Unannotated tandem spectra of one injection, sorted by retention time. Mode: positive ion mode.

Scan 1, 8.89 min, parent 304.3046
m/z | RA
----- | -----
49.980 | 169
91.055 | 417
91.079 | 173
106.064 | 158
164.121 | 180
174.884 | 128
192.118 | 146
195.103 | 139
205.180 | 180
211.916 | 120
212.238 | 999
213.231 | 146
241.103 | 173
243.157 | 124
244.973 | 135
260.137 | 173
271.136 | 139
274.124 | 146
276.134 | 165
283.006 | 146
287.156 | 150
302.180 | 154

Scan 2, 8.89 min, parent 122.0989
m/z | RA
----- | -----
93.062 | 109
106.069 | 999
107.073 | 678
108.081 | 232
120.079 | 208

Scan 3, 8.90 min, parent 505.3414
m/z | RA
----- | -----
95.085 | 513
99.975 | 500
125.136 | 702
146.101 | 607
160.100 | 594
171.057 | 513
239.120 | 567
260.163 | 581
272.222 | 648
284.320 | 432
417.253 | 486
421.212 | 567
448.448 | 823
451.260 | 594
502.278 | 472
502.414 | 607
502.818 | 688
503.283 | 675
503.317 | 999
503.348 | 445
503.410 | 472
503.447 | 486

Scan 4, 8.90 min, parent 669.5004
m/z | RA
----- | -----
104.875 | 222
122.104 | 302
156.071 | 234
164.111 | 278
184.863 | 228
205.188 | 228
272.124 | 216
311.285 | 240
349.258 | 234
403.197 | 278
493.525 | 234
528.006 | 240
537.395 | 900
538.396 | 401
541.413 | 222
562.486 | 247
603.407 | 247
666.442 | 487
666.794 | 222
667.414 | 240
667.463 | 271
669.495 | 999

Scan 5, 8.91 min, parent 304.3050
m/z | RA
----- | -----
83.930 | 185
91.054 | 525
98.099 | 321
127.871 | 144
170.103 | 189
172.118 | 217
173.041 | 177
174.129 | 156
177.223 | 140
204.140 | 156
212.233 | 999
213.244 | 197
226.120 | 148
239.801 | 205
251.166 | 160
257.141 | 177
260.114 | 193
278.201 | 225
286.245 | 148
289.176 | 165
302.256 | 169
302.294 | 156

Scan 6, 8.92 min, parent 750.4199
m/z | RA
----- | -----
166.126 | 111
264.207 | 107
271.119 | 122
351.900 | 107
385.213 | 105
407.246 | 124
525.851 | 109
545.371 | 107
576.897 | 102
582.859 | 98
632.411 | 113
693.347 | 257
694.372 | 179
695.362 | 161
698.235 | 111
701.378 | 100
709.100 | 107
709.383 | 999
710.378 | 513
711.379 | 266
712.374 | 227
716.960 | 126

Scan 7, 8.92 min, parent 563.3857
m/z | RA
----- | -----
109.099 | 375
137.058 | 341
180.182 | 291
226.953 | 275
281.998 | 325
282.182 | 266
285.199 | 266
369.207 | 275
397.237 | 341
426.679 | 300
437.760 | 358
517.308 | 366
524.417 | 333
525.411 | 333
532.832 | 400
553.674 | 333
560.859 | 316
561.263 | 266
561.337 | 275
561.381 | 999
561.416 | 366
561.499 | 316

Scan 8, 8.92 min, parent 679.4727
m/z | RA
----- | -----
148.111 | 532
165.142 | 740
270.969 | 506
291.234 | 532
316.138 | 636
338.346 | 506
340.371 | 792
383.155 | 649
439.185 | 545
440.206 | 532
495.283 | 571
496.278 | 519
531.693 | 610
537.391 | 506
540.389 | 506
551.334 | 857
552.335 | 532
583.422 | 493
623.403 | 623
676.475 | 999
677.108 | 999
677.678 | 571

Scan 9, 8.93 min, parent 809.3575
m/z | RA
----- | -----
158.963 | 712
226.952 | 999
231.167 | 293
291.105 | 299
296.108 | 275
303.208 | 299
311.175 | 299
341.182 | 263
371.241 | 263
396.926 | 299
448.983 | 305
525.338 | 257
537.398 | 335
538.391 | 622
577.667 | 263
648.432 | 263
723.434 | 323
737.516 | 305
787.522 | 311
791.123 | 269
795.748 | 287
807.528 | 413

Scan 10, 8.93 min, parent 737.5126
m/z | RA
----- | -----
117.085 | 583
129.993 | 654
139.078 | 761
144.082 | 535
158.967 | 761
226.949 | 678
227.199 | 535
228.130 | 547
253.154 | 606
313.296 | 559
314.206 | 595
375.270 | 547
409.765 | 618
447.769 | 630
554.348 | 630
563.424 | 583
582.365 | 642
611.918 | 606
649.440 | 797
662.070 | 642
735.473 | 999
735.944 | 606

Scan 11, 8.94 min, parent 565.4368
m/z | RA
----- | -----
45.964 | 154
91.009 | 189
111.116 | 128
150.138 | 134
158.965 | 117
179.181 | 96
226.952 | 387
227.217 | 93
282.286 | 111
310.316 | 125
315.944 | 119
385.049 | 172
441.357 | 117
467.468 | 125
503.250 | 93
518.359 | 134
524.417 | 117
562.384 | 143
562.848 | 108
563.377 | 999
563.722 | 166
563.850 | 166

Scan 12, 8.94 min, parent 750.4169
m/z | RA
----- | -----
165.107 | 90
401.065 | 90
402.198 | 81
402.737 | 92
404.200 | 81
429.294 | 80
444.280 | 90
569.274 | 81
639.422 | 80
642.672 | 81
653.316 | 110
693.345 | 307
695.339 | 227
696.353 | 81
697.388 | 81
709.378 | 999
709.475 | 87
710.385 | 446
711.376 | 643
712.383 | 287
713.388 | 95
746.500 | 92

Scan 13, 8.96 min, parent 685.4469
m/z | RA
----- | -----
97.996 | 612
107.969 | 612
147.055 | 574
158.134 | 712
265.957 | 512
267.010 | 674
333.197 | 475
345.715 | 475
389.252 | 550
439.461 | 500
487.183 | 562
496.265 | 487
505.356 | 562
517.350 | 512
662.091 | 475
668.102 | 562
668.611 | 674
682.163 | 562
682.303 | 512
682.486 | 587
682.620 | 500
683.450 | 999

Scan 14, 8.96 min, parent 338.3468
m/z | RA
----- | -----
95.092 | 741
107.069 | 628
108.027 | 580
111.114 | 838
114.091 | 967
116.095 | 709
116.110 | 612
121.104 | 677
132.078 | 999
132.988 | 580
149.131 | 660
153.170 | 854
170.100 | 580
184.114 | 644
186.083 | 612
210.132 | 806
223.126 | 644
226.102 | 628
240.276 | 612
296.320 | 628
303.295 | 644
322.226 | 806

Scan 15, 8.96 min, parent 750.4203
m/z | RA
----- | -----
193.082 | 71
229.147 | 60
251.084 | 61
305.981 | 71
331.146 | 66
387.210 | 86
447.155 | 73
487.188 | 103
515.708 | 62
518.369 | 71
693.345 | 174
694.352 | 117
695.327 | 61
695.368 | 66
696.354 | 103
709.380 | 999
710.380 | 455
711.378 | 441
712.387 | 161
713.372 | 116
730.836 | 63
731.729 | 72

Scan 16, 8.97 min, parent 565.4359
m/z | RA
----- | -----
158.965 | 456
184.887 | 176
184.982 | 184
215.109 | 209
226.950 | 635
227.956 | 209
233.078 | 205
259.185 | 176
288.239 | 196
297.088 | 184
321.130 | 188
339.981 | 192
409.338 | 176
436.350 | 196
443.820 | 251
478.319 | 180
493.299 | 184
522.560 | 176
525.407 | 263
549.328 | 213
562.519 | 196
563.367 | 999

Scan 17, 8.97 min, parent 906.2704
m/z | RA
----- | -----
53.978 | 387
110.852 | 393
147.065 | 580
149.044 | 464
150.045 | 380
158.965 | 522
192.167 | 348
192.993 | 406
223.093 | 490
225.044 | 638
226.951 | 677
267.058 | 367
281.055 | 438
285.058 | 335
299.066 | 574
341.035 | 516
355.067 | 999
356.072 | 354
359.024 | 496
362.937 | 464
429.087 | 819
430.901 | 342

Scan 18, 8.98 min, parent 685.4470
m/z | RA
----- | -----
84.884 | 539
226.952 | 539
232.953 | 568
233.171 | 558
255.929 | 529
302.671 | 509
348.886 | 529
381.162 | 480
414.455 | 490
471.509 | 460
491.029 | 460
496.265 | 843
521.327 | 480
538.766 | 470
554.287 | 460
609.734 | 588
635.377 | 509
666.929 | 480
681.595 | 470
682.426 | 793
683.116 | 607
683.438 | 999

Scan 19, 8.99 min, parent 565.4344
m/z | RA
----- | -----
122.100 | 132
158.963 | 295
184.893 | 127
226.949 | 347
260.943 | 105
282.284 | 90
295.013 | 90
301.143 | 85
312.325 | 102
341.160 | 97
344.266 | 85
372.350 | 112
379.117 | 95
383.193 | 115
400.196 | 92
523.429 | 92
534.142 | 95
551.316 | 92
562.346 | 90
562.518 | 92
563.295 | 115
563.377 | 999

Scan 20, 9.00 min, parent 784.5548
m/z | RA
----- | -----
51.990 | 49
90.901 | 50
107.077 | 49
108.076 | 58
118.085 | 50
118.936 | 54
120.094 | 54
122.058 | 56
122.097 | 999
123.092 | 155
124.091 | 100
242.927 | 52
265.960 | 55
372.888 | 48
384.140 | 56
405.245 | 53
407.254 | 64
471.271 | 58
495.251 | 115
497.281 | 55
552.334 | 78
607.376 | 69

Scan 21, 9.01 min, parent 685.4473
m/z | RA
----- | -----
95.087 | 561
251.025 | 530
251.047 | 632
377.350 | 520
384.147 | 602
407.259 | 530
411.362 | 530
441.209 | 806
442.213 | 540
495.264 | 703
496.268 | 867
508.793 | 581
552.342 | 836
585.935 | 714
605.912 | 551
608.380 | 551
621.402 | 561
660.581 | 632
681.830 | 561
682.119 | 571
683.078 | 999
683.435 | 734

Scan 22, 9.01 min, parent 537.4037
m/z | RA
----- | -----
117.032 | 833
129.985 | 895
132.992 | 957
144.094 | 957
209.115 | 916
229.018 | 895
245.948 | 999
265.957 | 979
289.792 | 833
318.794 | 812
332.863 | 833
361.255 | 916
369.238 | 791
398.212 | 979
421.287 | 853
421.340 | 853
488.933 | 833
494.427 | 874
511.815 | 979
534.313 | 937
534.856 | 812
535.358 | 979

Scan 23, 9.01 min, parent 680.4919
m/z | RA
----- | -----
262.941 | 73
327.078 | 145
383.141 | 403
384.150 | 66
439.204 | 836
440.208 | 324
451.830 | 60
474.990 | 62
495.263 | 999
496.269 | 458
526.850 | 70
551.325 | 635
552.326 | 208
572.542 | 72
607.389 | 490
608.407 | 348
609.405 | 79
663.440 | 135
664.470 | 116
677.485 | 109
677.810 | 81
678.464 | 86

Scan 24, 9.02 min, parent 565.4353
m/z | RA
----- | -----
90.975 | 180
122.098 | 168
156.985 | 107
158.963 | 430
173.101 | 165
177.160 | 158
184.890 | 134
186.181 | 161
202.112 | 122
226.947 | 649
237.928 | 143
282.274 | 107
308.139 | 113
310.313 | 125
452.224 | 110
536.307 | 143
561.377 | 116
562.359 | 131
562.844 | 122
562.882 | 131
563.376 | 999
563.477 | 143

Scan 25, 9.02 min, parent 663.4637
m/z | RA
----- | -----
151.135 | 132
307.115 | 230
308.124 | 129
327.070 | 342
328.094 | 215
383.140 | 836
384.148 | 422
388.855 | 171
439.194 | 603
439.282 | 166
440.208 | 375
441.218 | 171
495.263 | 999
496.265 | 647
497.263 | 171
551.325 | 595
552.323 | 267
607.367 | 135
607.401 | 440
608.382 | 290
609.387 | 145
660.427 | 150

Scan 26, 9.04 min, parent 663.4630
m/z | RA
----- | -----
158.960 | 94
167.154 | 73
185.000 | 76
216.920 | 68
251.048 | 171
252.876 | 95
327.076 | 403
343.288 | 68
363.163 | 81
383.141 | 553
384.144 | 170
439.202 | 659
440.202 | 388
495.264 | 999
495.343 | 89
496.266 | 556
497.276 | 135
551.328 | 751
552.330 | 270
607.384 | 227
636.939 | 68
661.451 | 82

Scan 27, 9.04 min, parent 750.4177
m/z | RA
----- | -----
335.071 | 58
387.213 | 66
417.257 | 50
475.307 | 51
496.257 | 57
505.338 | 48
521.226 | 55
631.444 | 65
652.184 | 59
653.323 | 53
655.316 | 48
685.433 | 220
693.348 | 227
694.356 | 69
695.346 | 112
696.348 | 103
709.379 | 999
710.386 | 565
711.376 | 545
712.375 | 191
713.362 | 51
748.584 | 70

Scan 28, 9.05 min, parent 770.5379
m/z | RA
----- | -----
44.901 | 68
84.039 | 83
108.050 | 141
108.082 | 999
109.079 | 209
109.099 | 92
158.964 | 156
226.951 | 559
233.175 | 85
245.942 | 74
254.118 | 83
357.192 | 74
362.923 | 115
409.749 | 76
439.216 | 141
439.741 | 76
496.252 | 100
666.334 | 73
713.938 | 92
726.398 | 71
752.505 | 89
767.524 | 77

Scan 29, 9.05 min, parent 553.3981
m/z | RA
----- | -----
142.940 | 78
158.968 | 71
171.140 | 71
249.865 | 74
263.195 | 84
264.204 | 83
285.058 | 84
293.872 | 71
298.339 | 167
312.171 | 196
312.205 | 73
313.178 | 999
314.180 | 250
315.168 | 187
315.189 | 122
371.241 | 88
378.300 | 81
410.991 | 74
550.633 | 216
551.352 | 115
551.618 | 108
551.650 | 74

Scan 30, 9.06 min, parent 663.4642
m/z | RA
----- | -----
251.045 | 75
307.105 | 59
327.077 | 220
327.118 | 46
328.083 | 62
329.073 | 39
363.171 | 60
383.140 | 597
384.141 | 132
385.131 | 49
439.202 | 621
440.207 | 197
441.208 | 62
447.273 | 52
495.264 | 999
496.266 | 374
497.267 | 155
551.326 | 561
552.329 | 337
553.332 | 44
607.394 | 135
608.395 | 174

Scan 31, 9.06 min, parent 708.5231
m/z | RA
----- | -----
115.083 | 126
148.120 | 138
383.137 | 254
384.125 | 140
439.203 | 876
440.200 | 273
494.723 | 130
495.263 | 999
496.264 | 503
551.324 | 519
552.319 | 192
607.387 | 612
608.393 | 309
609.406 | 147
663.455 | 444
664.461 | 185
665.455 | 164
670.462 | 130
687.476 | 138
688.470 | 145
705.471 | 164
706.871 | 121

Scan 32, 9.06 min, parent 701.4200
m/z | RA
----- | -----
106.900 | 226
153.060 | 295
158.965 | 236
166.917 | 258
226.951 | 967
286.788 | 242
289.914 | 242
314.192 | 301
368.206 | 279
392.297 | 258
416.289 | 242
495.928 | 306
501.310 | 242
562.348 | 370
640.384 | 247
648.376 | 236
691.504 | 247
692.782 | 236
698.496 | 236
699.419 | 279
699.487 | 285
701.411 | 999

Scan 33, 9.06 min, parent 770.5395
m/z | RA
----- | -----
88.919 | 80
104.071 | 93
108.081 | 999
109.079 | 313
113.076 | 82
158.967 | 120
226.949 | 201
227.953 | 100
227.974 | 92
252.869 | 85
483.289 | 85
495.262 | 102
526.850 | 82
553.344 | 82
555.357 | 82
584.379 | 83
597.403 | 90
667.423 | 85
686.437 | 108
721.348 | 88
727.359 | 92
748.513 | 103

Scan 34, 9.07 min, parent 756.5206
m/z | RA
----- | -----
94.066 | 936
141.166 | 105
158.891 | 103
265.976 | 96
282.149 | 112
314.188 | 107
369.200 | 114
397.272 | 107
487.824 | 114
489.210 | 103
497.259 | 131
505.360 | 118
576.410 | 107
685.430 | 999
686.434 | 541
687.436 | 219
696.358 | 118
696.370 | 173
711.370 | 140
712.380 | 408
713.372 | 399
753.411 | 105

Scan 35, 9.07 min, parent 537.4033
m/z | RA
----- | -----
129.991 | 277
158.965 | 270
184.890 | 270
186.086 | 241
190.167 | 241
208.888 | 182
250.810 | 233
266.070 | 219
276.802 | 335
289.819 | 314
291.917 | 226
296.810 | 270
315.219 | 226
326.819 | 292
370.222 | 219
372.227 | 182
383.941 | 262
401.216 | 211
471.349 | 190
475.294 | 233
534.373 | 233
537.398 | 999

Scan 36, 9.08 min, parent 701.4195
m/z | RA
----- | -----
96.978 | 305
119.080 | 261
158.963 | 723
216.926 | 241
221.156 | 241
226.951 | 964
264.738 | 340
320.866 | 217
328.278 | 202
429.282 | 207
493.312 | 241
525.325 | 231
614.906 | 276
661.446 | 236
686.417 | 217
686.449 | 266
698.506 | 212
698.986 | 394
699.420 | 221
699.474 | 212
699.735 | 320
701.411 | 999

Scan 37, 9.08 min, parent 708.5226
m/z | RA
----- | -----
208.146 | 124
227.201 | 142
383.141 | 291
384.155 | 116
438.277 | 118
439.201 | 706
440.204 | 289
441.203 | 140
493.688 | 114
495.267 | 934
496.266 | 348
497.262 | 181
551.325 | 999
552.327 | 356
607.388 | 846
608.385 | 266
663.454 | 175
664.452 | 197
665.455 | 122
678.435 | 114
687.484 | 232
706.482 | 140

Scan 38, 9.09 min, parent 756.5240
m/z | RA
----- | -----
94.066 | 241
95.069 | 63
97.035 | 54
105.071 | 56
113.051 | 61
128.045 | 63
260.195 | 58
279.205 | 63
387.208 | 55
450.123 | 58
547.319 | 63
617.386 | 56
685.434 | 999
685.743 | 58
686.436 | 415
687.446 | 128
695.357 | 62
712.385 | 233
713.383 | 102
742.492 | 71
754.444 | 57
754.674 | 58

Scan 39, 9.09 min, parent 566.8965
m/z | RA
----- | -----
95.096 | 120
158.964 | 293
158.988 | 192
177.157 | 161
195.932 | 113
226.950 | 999
228.163 | 158
282.283 | 116
305.827 | 131
331.180 | 131
387.796 | 143
393.200 | 139
449.240 | 131
524.381 | 150
528.399 | 120
548.409 | 131
555.352 | 150
563.372 | 387
564.363 | 278
564.824 | 154
565.330 | 116
565.345 | 158

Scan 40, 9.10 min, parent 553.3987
m/z | RA
----- | -----
146.937 | 119
151.983 | 106
159.971 | 133
185.830 | 128
199.138 | 114
249.966 | 106
263.196 | 130
270.278 | 109
270.919 | 160
312.148 | 106
312.175 | 174
313.178 | 999
314.186 | 464
315.182 | 155
330.216 | 152
495.143 | 109
510.320 | 122
550.640 | 255
551.320 | 106
551.422 | 109
551.608 | 130
551.636 | 160

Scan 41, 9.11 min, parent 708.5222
m/z | RA
----- | -----
307.106 | 141
327.072 | 145
328.077 | 73
365.372 | 75
383.143 | 310
439.207 | 489
440.203 | 247
441.208 | 111
495.265 | 777
495.856 | 77
496.264 | 607
497.266 | 151
551.323 | 999
552.329 | 215
553.319 | 91
607.385 | 282
608.396 | 178
663.444 | 191
670.490 | 73
687.463 | 99
696.216 | 90
706.450 | 130

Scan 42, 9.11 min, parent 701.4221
m/z | RA
----- | -----
132.981 | 230
136.109 | 191
158.968 | 191
161.050 | 245
175.128 | 211
226.881 | 255
226.951 | 999
228.879 | 269
287.867 | 191
313.180 | 196
359.886 | 269
431.226 | 201
456.193 | 220
505.319 | 191
579.941 | 215
621.422 | 211
685.423 | 309
697.766 | 220
698.485 | 455
698.950 | 211
698.997 | 250
699.480 | 309

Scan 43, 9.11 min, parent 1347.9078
m/z | RA
----- | -----
664.450 | 25
685.434 | 999
686.435 | 577
687.437 | 156
688.438 | 35

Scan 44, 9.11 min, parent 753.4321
m/z | RA
----- | -----
94.067 | 217
190.113 | 61
387.206 | 65
495.267 | 215
546.080 | 69
551.323 | 68
607.388 | 96
653.303 | 82
654.312 | 80
676.119 | 76
685.434 | 999
686.436 | 432
687.439 | 133
693.350 | 94
694.335 | 102
695.341 | 104
709.381 | 744
710.380 | 485
711.377 | 435
712.387 | 315
713.385 | 73
751.513 | 68

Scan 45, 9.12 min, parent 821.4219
m/z | RA
----- | -----
69.069 | 90
124.116 | 95
132.080 | 135
142.094 | 85
144.077 | 89
156.084 | 115
157.083 | 135
158.099 | 560
158.155 | 119
159.095 | 97
160.112 | 85
161.107 | 398
162.086 | 84
162.125 | 239
163.126 | 151
164.128 | 85
164.154 | 85
190.202 | 87
228.145 | 90
264.203 | 87
685.427 | 999
686.431 | 315

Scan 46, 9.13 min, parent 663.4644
m/z | RA
----- | -----
147.116 | 63
158.960 | 33
251.046 | 54
307.109 | 99
327.078 | 303
328.082 | 75
363.174 | 39
383.139 | 661
384.141 | 121
385.138 | 44
439.203 | 709
440.208 | 249
441.204 | 65
495.265 | 999
496.264 | 416
497.272 | 105
551.326 | 598
552.331 | 330
553.333 | 91
554.334 | 28
607.387 | 201
608.389 | 110

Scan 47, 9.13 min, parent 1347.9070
m/z | RA
----- | -----
685.434 | 999
686.436 | 439
687.436 | 116

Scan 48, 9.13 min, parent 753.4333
m/z | RA
----- | -----
94.067 | 138
210.034 | 71
212.127 | 71
333.060 | 69
383.140 | 70
424.774 | 66
439.204 | 115
448.165 | 66
551.329 | 83
647.426 | 105
653.321 | 80
685.432 | 999
686.431 | 398
687.428 | 110
693.339 | 96
694.341 | 70
695.346 | 190
709.379 | 645
710.385 | 361
711.375 | 758
712.374 | 262
713.407 | 72

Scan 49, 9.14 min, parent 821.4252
m/z | RA
----- | -----
72.083 | 224
81.943 | 220
141.071 | 191
154.095 | 220
155.160 | 203
156.081 | 228
156.173 | 236
157.081 | 191
158.098 | 974
159.100 | 307
161.110 | 639
162.126 | 759
163.077 | 203
163.142 | 228
226.954 | 319
649.298 | 232
685.242 | 199
685.432 | 999
686.434 | 929
686.554 | 191
687.432 | 274
735.277 | 203

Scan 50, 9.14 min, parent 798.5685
m/z | RA
----- | -----
67.092 | 102
73.067 | 94
107.074 | 98
112.018 | 94
121.038 | 98
121.087 | 100
133.070 | 113
133.852 | 104
134.100 | 115
135.960 | 115
136.025 | 102
136.112 | 999
137.108 | 338
138.090 | 115
216.905 | 104
218.913 | 115
244.172 | 104
466.301 | 96
496.256 | 113
685.426 | 113
688.408 | 98
795.542 | 172

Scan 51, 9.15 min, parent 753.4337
m/z | RA
----- | -----
94.066 | 405
353.081 | 79
439.197 | 111
487.179 | 80
491.197 | 91
495.274 | 134
647.415 | 99
653.316 | 92
655.332 | 81
662.445 | 81
685.433 | 999
686.439 | 507
687.446 | 129
691.434 | 77
693.346 | 260
694.353 | 187
695.352 | 224
709.378 | 838
710.381 | 374
711.377 | 470
712.387 | 304
713.391 | 100

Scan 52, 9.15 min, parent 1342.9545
m/z | RA
----- | -----
495.263 | 29
551.324 | 64
607.391 | 63
608.391 | 33
663.453 | 111
664.460 | 52
665.462 | 27
685.434 | 999
686.437 | 221
687.442 | 45

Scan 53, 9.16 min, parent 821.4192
m/z | RA
----- | -----
126.053 | 126
143.078 | 129
144.099 | 106
155.053 | 173
157.085 | 117
158.094 | 500
160.097 | 117
161.107 | 286
162.125 | 255
163.116 | 206
235.103 | 126
323.192 | 100
488.334 | 111
664.445 | 95
675.355 | 117
685.434 | 999
685.507 | 111
686.440 | 270
687.434 | 188
688.460 | 129
730.384 | 120
734.375 | 115

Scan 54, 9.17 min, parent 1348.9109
m/z | RA
----- | -----
685.435 | 999
686.439 | 471
687.440 | 105
688.440 | 21

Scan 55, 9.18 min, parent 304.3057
m/z | RA
----- | -----
91.054 | 862
136.118 | 459
153.992 | 113
163.093 | 201
174.032 | 105
212.236 | 999
213.138 | 81
213.238 | 564
232.115 | 234
245.119 | 218
273.162 | 258
302.253 | 226
302.281 | 290

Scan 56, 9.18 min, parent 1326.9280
m/z | RA
----- | -----
133.100 | 119
320.870 | 107
415.827 | 110
439.197 | 157
456.998 | 107
470.987 | 98
495.259 | 851
496.268 | 299
497.274 | 121
551.325 | 817
552.329 | 356
553.337 | 135
607.388 | 999
607.540 | 103
608.395 | 251
609.387 | 130
609.656 | 128
662.609 | 112
663.448 | 764
664.458 | 385
665.458 | 221
666.465 | 123

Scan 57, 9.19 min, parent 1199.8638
m/z | RA
----- | -----
287.139 | 83
353.186 | 68
410.926 | 83
471.565 | 76
474.115 | 78
536.954 | 69
537.392 | 999
538.396 | 758
539.393 | 182
541.292 | 74
541.491 | 66
542.242 | 74
663.466 | 78
665.424 | 66
665.458 | 69
672.668 | 78
685.439 | 483
686.440 | 185
687.042 | 107
687.441 | 94
688.448 | 93
752.598 | 91

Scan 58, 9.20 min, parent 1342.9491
m/z | RA
----- | -----
495.263 | 31
551.326 | 61
607.391 | 62
608.388 | 43
663.452 | 131
664.455 | 37
685.435 | 999
686.435 | 287
687.439 | 33

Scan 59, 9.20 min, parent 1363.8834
m/z | RA
----- | -----
158.966 | 36
292.792 | 33
326.384 | 41
367.241 | 44
394.939 | 42
430.904 | 36
432.848 | 33
463.883 | 36
486.986 | 38
551.343 | 37
608.378 | 37
663.448 | 79
685.438 | 60
686.469 | 40
688.426 | 36
701.409 | 999
702.409 | 418
703.414 | 140
704.410 | 58
705.471 | 34
705.893 | 34
1246.639 | 36

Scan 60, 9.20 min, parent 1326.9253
m/z | RA
----- | -----
219.166 | 118
226.957 | 130
296.047 | 118
308.891 | 125
439.205 | 225
495.265 | 866
496.274 | 180
496.325 | 178
497.267 | 441
510.870 | 140
551.324 | 881
552.322 | 446
607.388 | 691
608.379 | 295
609.393 | 168
663.452 | 999
664.463 | 390
665.469 | 340
666.457 | 143
668.457 | 175
685.449 | 170
1024.938 | 125

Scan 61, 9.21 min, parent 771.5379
m/z | RA
----- | -----
103.907 | 193
108.081 | 999
174.937 | 176
216.923 | 184
226.949 | 176
266.058 | 193
369.231 | 154
438.795 | 167
438.878 | 227
441.258 | 180
460.690 | 159
495.281 | 184
536.151 | 184
560.708 | 167
569.655 | 171
585.776 | 154
607.408 | 154
608.394 | 189
685.434 | 206
686.466 | 236
711.351 | 159
767.777 | 163

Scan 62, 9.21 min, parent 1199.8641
m/z | RA
----- | -----
262.909 | 76
335.752 | 95
379.400 | 95
410.749 | 83
422.121 | 88
440.326 | 78
495.893 | 81
534.492 | 76
535.359 | 107
536.995 | 75
537.396 | 999
538.395 | 300
539.394 | 274
540.466 | 73
553.914 | 71
577.654 | 76
607.393 | 135
665.420 | 78
685.433 | 639
686.438 | 369
687.446 | 135
857.616 | 229

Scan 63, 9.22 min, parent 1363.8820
m/z | RA
----- | -----
351.838 | 64
379.812 | 78
395.236 | 70
477.750 | 63
495.267 | 83
607.401 | 97
618.208 | 58
663.444 | 95
686.407 | 61
686.444 | 90
701.272 | 65
701.403 | 999
702.303 | 108
702.411 | 522
702.809 | 87
703.403 | 219
704.408 | 74
705.580 | 63
742.690 | 60
906.693 | 61
997.082 | 94
1006.481 | 78

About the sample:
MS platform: maXis
Run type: standard
Extract: methanol
Dose: 10 µM
Data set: NIH Pharmacologically Active Library
